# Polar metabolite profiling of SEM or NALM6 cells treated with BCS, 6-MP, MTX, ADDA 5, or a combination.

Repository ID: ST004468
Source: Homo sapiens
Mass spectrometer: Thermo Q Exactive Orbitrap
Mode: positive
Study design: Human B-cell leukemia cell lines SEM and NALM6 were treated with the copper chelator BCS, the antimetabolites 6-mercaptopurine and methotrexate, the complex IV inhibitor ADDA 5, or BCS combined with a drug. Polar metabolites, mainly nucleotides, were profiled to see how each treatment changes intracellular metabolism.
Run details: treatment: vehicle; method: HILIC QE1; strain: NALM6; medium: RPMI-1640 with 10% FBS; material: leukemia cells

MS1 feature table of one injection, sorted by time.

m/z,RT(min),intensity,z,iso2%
243.157,12.64,3.1e4,-,-
74.096,12.67,7.1e5,-,-
83.060,12.67,2.5e5,-,-
366.066,12.67,1.0e5,-,-
161.128,12.67,8.1e4,-,-
152.056,12.67,6.8e4,-,-
444.031,12.67,4.4e4,-,-
525.280,12.67,4.0e4,-,-
709.932,12.67,3.7e4,-,-
485.219,12.67,3.3e4,-,-
99.079,12.69,2.5e5,-,-
125.084,12.69,1.7e5,-,-
124.082,12.69,1.1e5,-,-
371.022,12.69,9.5e4,-,-
124.083,12.69,9.2e4,-,-
445.977,12.69,6.0e4,-,-
144.102,12.69,4.7e4,-,-
124.050,12.69,3.8e4,-,-
393.003,12.69,3.8e4,-,-
499.986,12.69,3.4e4,-,-
128.070,12.75,3.2e4,-,-
74.096,12.89,6.4e5,-,-
124.082,12.89,1.4e5,-,-
414.005,12.91,1.9e5,-,-
119.085,12.91,7.2e4,-,-
493.093,12.91,3.6e4,-,-
124.082,12.97,1.2e5,-,-
135.080,12.97,4.3e4,-,-
136.062,13.00,8.0e5,-,-
111.091,13.00,3.9e5,-,-
83.060,13.00,3.2e5,-,-
508.002,13.00,3.0e5,-,-
147.076,13.00,2.9e5,-,-
130.050,13.00,2.5e5,-,-
484.975,13.00,1.7e5,-,-
206.083,13.00,1.6e5,-,-
104.107,13.00,1.6e5,-,-
203.066,13.00,1.4e5,-,-
370.167,13.00,1.4e5,-,-
157.061,13.00,1.4e5,-,-
